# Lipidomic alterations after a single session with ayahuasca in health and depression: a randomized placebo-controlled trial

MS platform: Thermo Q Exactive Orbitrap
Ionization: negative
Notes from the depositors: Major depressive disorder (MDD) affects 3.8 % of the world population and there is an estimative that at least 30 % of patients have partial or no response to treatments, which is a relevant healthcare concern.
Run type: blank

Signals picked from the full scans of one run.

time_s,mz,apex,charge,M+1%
203,204.0265,2.8e5,-,-
203,428.9150,1.5e5,-,-
203,216.9860,1.2e5,-,-
203,523.0210,1.0e5,-,-
203,339.2904,9.9e4,-,-
203,470.8851,8.1e4,-,-
203,285.2073,7.4e4,-,-
203,552.9700,7.2e4,-,-
203,256.9460,4.1e5,-,-
203,217.0119,3.6e5,-,-
203,379.0040,3.5e5,1,39
203,360.9768,3.4e5,-,-
203,365.0316,2.6e5,1,29
203,532.9816,2.6e5,-,-
203,194.9558,2.5e5,-,-
203,216.9190,2.2e5,-,-
203,203.9909,1.8e5,-,-
203,396.9824,1.3e5,-,-
203,418.9547,1.1e5,-,-
203,178.9783,9.5e4,-,-
203,206.9805,8.5e4,-,-
203,189.9796,8.1e4,-,-
203,494.9404,8.1e4,-,-
203,427.0020,6.9e4,-,-
203,131.0615,6.8e4,-,-
204,476.9848,3.0e5,1,31
204,174.9925,2.9e5,-,-
204,400.9985,2.8e5,-,-
204,614.9848,2.0e5,-,-
204,157.0356,1.7e5,-,-
204,330.9472,1.6e5,-,-
204,490.8735,1.3e5,-,-
204,203.9827,1.3e5,-,-
204,140.9727,1.3e5,-,-
204,159.0149,1.3e5,-,-
204,501.0264,8.9e4,-,-
205,394.9815,4.0e5,-,-
205,343.0371,3.8e5,1,36
205,412.8952,1.9e5,-,-
205,219.9991,1.3e5,-,-
205,290.9060,1.2e5,-,-
205,412.8741,1.2e5,-,-
205,467.2865,9.1e4,-,-
205,414.8733,8.8e4,-,-
205,441.0179,4.5e5,-,-
205,268.9016,3.0e5,-,-
205,216.9889,2.0e5,-,-
205,336.9520,1.8e5,-,-
205,125.9001,1.5e5,-,-
205,568.9481,1.2e5,-,-
205,425.0404,9.8e4,-,-
205,550.8401,8.2e4,-,-
205,452.8595,7.4e4,-,-
205,279.0392,7.4e4,-,-
206,314.9158,3.0e5,1,31
206,517.0039,2.4e5,1,37
206,201.0157,1.8e5,-,-
207,361.0115,3.7e5,-,-
207,344.9990,2.7e5,-,-
207,269.0133,1.8e5,-,-
207,378.9852,1.5e5,-,-
207,336.8938,1.4e5,-,-
207,599.0068,1.1e5,-,-
207,543.2844,9.3e4,-,-
207,217.0201,9.3e4,-,-
207,194.9818,8.7e4,-,-
207,201.1026,8.1e4,-,-
208,264.9462,2.0e5,-,-
208,176.9810,1.9e5,-,-
208,216.9155,1.6e5,-,-
208,188.0354,1.4e5,-,-
208,442.0201,1.0e5,-,-
208,184.0103,8.5e4,-,-
208,178.9507,7.2e4,-,-
208,255.9487,4.3e5,-,-
208,408.8697,1.6e5,-,-
208,467.3117,1.6e5,-,-
208,257.9459,1.0e5,-,-
208,146.9615,8.8e4,-,-
208,113.0609,8.7e4,-,-
208,114.9363,8.5e4,-,-
209,393.9044,2.4e5,-,-
209,224.9928,1.7e5,-,-
209,201.0168,1.5e5,-,-
209,451.8753,1.4e5,-,-
210,442.9798,1.5e5,-,-
210,392.8929,1.1e5,-,-
210,274.9622,9.1e4,-,-
210,367.8858,8.8e4,-,-
210,169.0170,8.6e4,-,-
210,376.9973,8.0e4,-,-
210,255.1240,7.8e4,-,-
210,309.0319,7.7e4,-,-
210,402.9965,7.6e4,-,-
210,188.9719,7.5e4,-,-
210,354.9078,7.4e4,-,-
211,222.9765,1.3e5,-,-
211,201.0179,1.3e5,-,-
211,364.9283,9.5e4,-,-
211,510.9180,8.5e4,-,-
211,358.9518,8.3e4,-,-
211,214.8330,7.5e4,-,-
211,136.0166,7.0e4,-,-
211,416.9740,6.9e4,-,-
211,434.9322,1.5e5,-,-
211,412.9504,1.2e5,-,-
211,357.1920,6.8e4,-,-
212,334.8968,3.0e5,-,-
212,361.2599,1.3e5,-,-
212,547.8629,8.5e4,-,-
213,469.8855,2.9e5,-,-
213,373.8976,2.8e5,-,-
213,295.9203,2.2e5,-,-
213,356.9773,1.0e5,-,-
214,376.9439,6.9e4,-,-
214,256.9195,1.6e5,-,-
214,550.8402,8.4e4,-,-
215,267.2331,7.3e4,-,-
216,141.0627,1.1e5,-,-
216,236.9532,1.6e5,-,-
217,146.9721,1.1e5,-,-
217,353.9295,7.2e4,-,-
217,243.1602,7.2e4,-,-
217,139.0231,6.9e4,-,-
218,279.9180,2.2e5,-,-
218,424.8563,1.2e5,-,-
218,165.0409,8.6e4,-,-
219,366.8860,3.5e5,-,-
219,122.0329,1.0e5,-,-
219,259.1554,7.4e4,-,-
219,470.8852,7.4e4,-,-
219,188.8976,2.2e5,-,-
219,303.1817,1.3e5,-,-
219,230.9347,6.9e4,-,-
220,125.9001,1.4e5,-,-
220,140.9721,1.2e5,-,-
220,363.2029,9.6e4,-,-
220,249.1498,7.5e4,-,-
220,136.9360,7.2e4,-,-
222,111.0200,8.1e4,-,-
222,493.3392,7.2e4,-,-
222,216.9153,9.5e4,-,-
223,127.8974,8.2e4,-,-
224,287.9116,3.5e5,-,-
224,448.8462,9.9e4,-,-
225,293.9456,9.9e4,-,-
225,131.0615,9.0e4,-,-
225,216.9849,8.5e4,-,-
225,568.9484,7.2e4,-,-
226,346.8787,4.5e5,-,-
226,544.3001,1.2e5,-,-
226,367.8860,7.6e4,-,-
227,214.8330,7.3e4,-,-
227,289.9087,1.6e5,-,-
227,436.8583,8.5e4,-,-
228,543.2981,2.2e5,-,-
228,125.9001,1.5e5,-,-
228,347.8783,1.1e5,-,-
228,274.8798,7.5e4,-,-
228,172.9503,7.3e4,-,-
228,225.1496,7.1e4,-,-
228,491.2457,6.8e4,-,-
229,279.9179,2.9e5,-,-
229,141.0113,2.6e5,-,-
229,141.0613,1.2e5,-,-
229,580.3390,9.1e4,-,-
229,337.2153,8.7e4,-,-
230,457.9983,8.7e4,-,-
230,216.9890,1.3e5,-,-
230,211.9314,1.0e5,-,-
231,385.9706,2.0e5,-,-
231,381.0332,7.0e4,-,-
233,125.9001,1.5e5,-,-
233,623.3592,1.1e5,-,-
233,358.9513,8.2e4,-,-
234,209.9342,2.5e5,-,-
234,572.8050,1.2e5,-,-
234,468.8366,1.1e5,-,-
235,375.2024,8.1e4,-,-
236,241.1808,8.7e4,-,-
236,139.0071,7.7e4,-,-
236,494.8282,7.2e4,-,-
237,444.8638,8.9e4,-,-
237,226.1450,6.8e4,-,-
238,255.1240,6.8e4,-,-
239,146.9720,1.2e5,-,-
239,274.8797,8.3e4,-,-
239,147.0133,7.0e4,-,-
239,254.9067,6.8e4,-,-
240,155.1078,8.6e4,-,-
240,214.9686,7.5e4,-,-
241,351.2210,2.8e5,1,27
241,413.2217,1.2e5,-,-
241,257.1031,7.3e4,-,-
241,333.1555,7.3e4,-,-
241,331.1764,7.0e4,-,-
243,337.2362,3.0e5,1,26
243,212.8349,8.2e4,-,-
243,142.9098,8.1e4,-,-
243,301.0778,7.0e4,-,-
244,141.0114,2.4e5,-,-
244,141.0921,9.0e4,-,-
244,227.0925,6.8e4,-,-
244,534.8203,8.3e4,-,-
244,259.1553,7.2e4,-,-
244,300.9122,7.1e4,-,-
245,125.9002,1.5e5,-,-
246,433.9554,1.3e5,-,-
246,216.9202,1.1e5,-,-
247,332.8839,9.4e4,-,-
247,396.1464,7.0e4,-,-
247,426.8528,6.9e4,-,-
248,367.8856,7.3e4,-,-
248,259.1188,6.8e4,-,-
249,357.1920,9.4e4,-,-
250,435.8613,1.1e5,-,-
250,125.8999,1.5e5,-,-
250,216.9161,1.2e5,-,-
252,283.1917,8.1e4,-,-
252,131.0615,7.6e4,-,-
252,227.1291,7.6e4,-,-
253,318.0369,9.0e4,-,-
254,219.9992,9.7e4,-,-
254,376.8914,8.1e4,-,-
254,496.8906,6.8e4,-,-
255,129.0194,9.5e4,-,-
255,415.2339,7.4e4,-,-
255,343.1762,7.9e4,-,-
255,142.0122,7.5e4,-,-
256,146.9598,1.2e5,-,-
256,459.2604,6.8e4,-,-
257,141.0114,2.6e5,-,-
257,216.9174,1.2e5,-,-
257,378.9851,7.6e4,-,-
258,117.0558,7.4e4,-,-
258,118.0412,1.2e5,-,-
258,255.1239,8.3e4,-,-
258,127.8973,7.7e4,-,-
258,245.1031,7.0e4,-,-
259,330.9562,1.5e5,-,-
259,225.7958,8.5e4,-,-
259,183.0048,8.1e4,-,-
259,376.9439,8.0e4,-,-
259,520.2812,8.0e4,-,-
259,436.8584,7.1e4,-,-
260,328.9590,2.7e5,-,-
260,252.9789,2.1e5,-,-
260,512.8388,9.4e4,-,-
260,225.1134,7.1e4,-,-
261,278.0008,3.7e5,-,-
261,353.0137,3.5e5,1,22
261,540.3217,2.2e5,1,27
261,282.9712,1.5e5,-,-
261,452.0723,1.2e5,-,-
261,213.1136,1.0e5,-,-
261,381.3375,8.9e4,-,-
261,403.2339,8.8e4,-,-
261,149.0607,8.8e4,-,-
261,425.0537,8.2e4,-,-
261,375.2026,7.0e4,-,-
261,458.0112,6.8e4,-,-
261,307.9932,3.6e5,-,-
261,125.9002,1.8e5,-,-
261,221.8004,9.9e4,-,-
261,206.9805,8.2e4,-,-
261,171.0664,7.6e4,-,-
261,378.0585,7.0e4,-,-
262,223.7982,1.4e5,-,-
262,270.8987,1.3e5,-,-
262,157.9942,7.7e4,-,-
262,257.1032,7.7e4,-,-
262,271.1917,7.4e4,-,-
262,520.2420,7.1e4,-,-
262,112.0016,6.9e4,-,-
263,229.0447,8.4e4,-,-
263,231.0873,7.3e4,-,-
264,279.9180,2.7e5,-,-
264,255.9607,9.1e4,-,-
265,146.9717,1.2e5,-,-
265,139.0071,7.6e4,-,-
266,298.2469,7.4e4,-,-
266,448.8463,7.0e4,-,-
267,217.1082,8.9e4,-,-
267,141.0115,2.8e5,-,-
267,130.9922,1.6e5,-,-
267,282.2522,1.4e5,-,-
267,146.9600,1.2e5,-,-
268,256.9581,8.8e4,-,-
268,175.0976,8.4e4,-,-
268,451.8755,8.3e4,-,-
269,140.9737,1.0e5,-,-
269,361.2596,7.3e4,-,-
269,215.1654,7.7e4,-,-
271,508.8128,8.0e4,-,-
271,412.8741,6.9e4,-,-
272,520.2419,8.7e4,-,-
272,163.0401,8.6e4,-,-
272,389.1821,8.1e4,-,-
273,257.1031,8.2e4,-,-
273,285.2074,7.2e4,-,-
274,125.8999,1.1e5,-,-
275,127.0765,8.4e4,-,-
275,469.8855,1.7e5,-,-
275,512.8390,9.1e4,-,-
275,418.9132,8.4e4,-,-
275,375.1663,7.3e4,-,-
275,153.0922,6.9e4,-,-
276,111.0201,7.6e4,-,-
276,149.0095,7.3e4,-,-
276,410.1624,7.2e4,-,-
277,216.9189,1.1e5,-,-
277,301.0779,9.1e4,-,-
277,116.0799,7.4e4,-,-
278,140.9720,1.4e5,-,-
278,357.1920,7.7e4,-,-
278,286.9510,9.6e4,-,-
280,387.2026,6.9e4,-,-
281,157.9942,7.3e4,-,-
282,375.2753,3.3e5,1,21
282,146.9597,1.2e5,-,-
282,175.0975,7.7e4,-,-
283,141.0613,1.4e5,-,-
283,125.9000,1.1e5,-,-
283,389.0767,8.7e4,-,-
284,564.3447,1.6e5,-,-
284,146.9721,1.1e5,-,-
284,111.0201,7.8e4,-,-
284,219.9992,7.7e4,-,-
284,127.9966,7.4e4,-,-
286,141.0115,3.0e5,-,-
286,192.1395,6.8e4,-,-
287,472.9169,8.2e4,-,-
287,215.1654,7.1e4,-,-
288,141.0921,1.0e5,-,-
288,248.0801,9.8e4,-,-
288,316.9250,7.3e4,-,-
289,125.9002,1.0e5,-,-
289,431.2285,8.0e4,-,-
289,259.1553,8.0e4,-,-
289,512.8385,7.4e4,-,-
289,212.9286,6.9e4,-,-
290,550.8403,8.1e4,-,-
291,327.2542,7.4e4,-,-
292,213.1136,7.1e4,-,-
292,229.1081,7.0e4,-,-
292,111.0201,7.8e4,-,-
292,379.2519,7.0e4,-,-
293,146.9717,1.4e5,-,-
293,299.1498,1.0e5,-,-
293,169.1236,7.2e4,-,-
295,657.3830,1.3e5,-,-
295,401.2182,1.1e5,-,-
295,178.1238,7.7e4,-,-
296,141.0615,1.2e5,-,-
296,221.9994,9.4e4,-,-
296,175.0976,7.1e4,-,-
297,141.0117,3.0e5,-,-
297,270.2523,1.0e5,-,-
297,428.9151,7.9e4,-,-
297,301.1658,7.6e4,-,-
298,197.9632,1.6e5,-,-
298,345.1555,7.6e4,-,-
299,257.2397,7.8e4,-,-
299,283.1917,7.3e4,-,-
299,146.9185,6.9e4,-,-
300,216.9175,1.4e5,-,-
300,550.8402,7.6e4,-,-
300,173.0455,7.5e4,-,-
300,255.1239,7.2e4,-,-
300,139.0071,6.8e4,-,-
300,403.1973,9.3e4,-,-
300,303.1452,8.0e4,-,-
300,378.9851,7.4e4,-,-
301,347.8784,7.0e4,-,-
301,556.8569,7.0e4,-,-
302,381.0334,7.0e4,-,-
303,412.8742,7.7e4,-,-
303,356.9767,8.4e4,-,-
304,298.1567,7.6e4,-,-
305,251.1484,8.0e4,-,-
305,274.9623,7.6e4,-,-
305,534.8210,7.0e4,-,-
306,216.9202,1.2e5,-,-
307,817.5794,1.2e5,1,54
307,490.8731,7.6e4,-,-
307,147.0134,6.8e4,-,-
308,141.0116,2.8e5,-,-
308,227.1292,8.2e4,-,-
308,547.3114,8.0e4,-,-
308,371.1707,7.3e4,-,-
309,188.9719,7.2e4,-,-
309,157.0356,7.1e4,-,-
309,298.2470,6.9e4,-,-
309,122.0249,6.8e4,-,-
309,146.9722,1.1e5,-,-
309,361.1869,7.7e4,-,-
309,142.0121,7.4e4,-,-
309,257.1032,7.1e4,-,-
310,136.0166,7.8e4,-,-
311,175.0976,8.5e4,-,-
